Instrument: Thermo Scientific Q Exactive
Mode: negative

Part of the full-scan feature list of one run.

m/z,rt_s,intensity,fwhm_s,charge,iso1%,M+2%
791.552,158,1.3e5,7,-,-,-
215.015,158,1.1e5,13,-,-,-
449.258,158,1.0e5,7,-,-,-
361.480,158,9.6e4,4,-,-,-
156.103,158,9.5e4,7,-,-,-
353.200,158,9.1e4,5,-,-,-
361.040,158,8.6e4,5,-,-,-
119.976,158,5.7e4,5,-,-,-
183.139,158,3.7e4,6,-,-,-
347.244,159,1.4e5,6,-,-,-
487.400,159,1.2e5,6,-,-,-
92.051,159,9.3e4,4,-,-,-
160.911,159,9.2e4,5,-,-,-
298.247,159,8.5e4,6,-,-,-
127.076,159,8.4e4,3,-,-,-
375.508,159,7.6e4,4,-,-,-
116.928,159,3.4e5,3,-,-,-
461.348,159,3.0e5,6,-,-,-
389.374,159,2.4e5,3,-,-,-
389.212,159,1.4e5,3,-,-,-
132.045,159,1.1e5,8,-,-,-
130.060,159,1.0e5,4,-,-,-
232.979,159,9.0e4,5,-,-,-
390.207,159,8.7e4,5,-,-,-
212.129,159,8.2e4,6,-,-,-
191.108,159,7.8e4,19,-,-,-
171.066,159,7.3e4,41,-,-,-
144.975,159,5.5e4,9,-,-,-
298.156,159,4.2e4,20,-,-,-
511.220,160,2.1e5,7,-,-,-
333.229,160,2.1e5,5,-,-,-
403.270,160,2.0e5,5,-,-,-
118.041,160,1.6e5,79,-,-,-
279.124,160,1.5e5,5,-,-,-
363.267,160,1.5e5,5,-,-,-
389.401,160,1.4e5,11,-,-,-
145.087,160,1.2e5,6,-,-,-
489.171,160,9.4e4,6,-,-,-
436.291,160,9.2e4,6,-,-,-
224.056,160,9.0e4,5,-,-,-
215.010,160,8.8e4,11,-,-,-
87.003,160,8.7e4,3,-,-,-
495.120,160,8.3e4,3,-,-,-
132.082,160,8.1e4,4,-,-,-
74.024,160,7.0e4,6,-,-,-
203.082,160,4.0e4,6,-,-,-
390.544,160,4.0e5,4,-,-,-
163.076,160,2.9e5,6,-,-,-
405.313,160,1.3e5,2,-,-,-
373.296,160,1.0e5,5,-,-,-
487.173,160,9.6e4,5,-,-,-
78.896,160,8.9e4,4,-,-,-
451.206,160,7.7e4,5,-,-,-
173.118,160,7.1e4,8,-,-,-
459.202,160,7.0e4,3,-,-,-
493.123,160,6.3e4,5,-,-,-
315.254,160,6.3e4,12,-,-,-
465.105,160,6.2e4,5,-,-,-
114.936,161,2.0e5,2,-,-,-
98.025,161,1.7e5,9,-,-,-
299.259,161,1.6e5,5,-,-,-
144.111,161,1.4e5,7,-,-,-
118.030,161,1.3e5,10,-,-,-
448.174,161,8.3e4,4,-,-,-
196.025,161,7.5e4,7,-,-,-
375.043,161,6.3e4,3,-,-,-
143.991,161,5.8e4,4,-,-,-
421.155,161,5.5e4,3,-,-,-
197.093,161,4.0e4,15,-,-,-
179.038,161,3.9e5,33,-,-,-
445.199,161,2.7e5,6,-,-,-
213.150,161,1.2e5,4,-,-,-
116.934,161,9.5e4,4,-,-,-
181.992,161,7.8e4,6,-,-,-
455.220,161,7.6e4,3,-,-,-
149.061,161,7.0e4,7,-,-,-
471.246,161,6.7e4,3,-,-,-
99.926,161,6.5e4,19,-,-,-
136.991,161,5.7e4,15,-,-,-
95.010,161,5.1e4,9,-,-,-
160.954,161,4.8e4,17,-,-,-
130.944,162,2.0e5,11,-,-,-
293.179,162,1.4e5,10,-,-,-
179.035,162,1.1e5,5,-,-,-
100.934,162,1.1e5,16,-,-,-
183.005,162,1.0e5,21,-,-,-
199.134,162,1.0e5,6,-,-,-
155.071,162,9.1e4,9,-,-,-
165.019,162,7.9e4,17,-,-,-
165.056,162,7.6e4,4,-,-,-
155.108,162,7.6e4,51,-,-,-
213.052,162,7.5e4,4,-,-,-
409.273,162,7.5e4,3,-,-,-
168.066,162,7.0e4,9,-,-,-
159.103,162,6.3e4,6,-,-,-
476.193,162,6.2e4,5,-,-,-
266.078,162,6.0e4,15,-,-,-
349.202,162,5.0e4,4,-,-,-
177.092,162,4.7e4,8,-,-,-
129.050,162,4.5e4,9,-,-,-
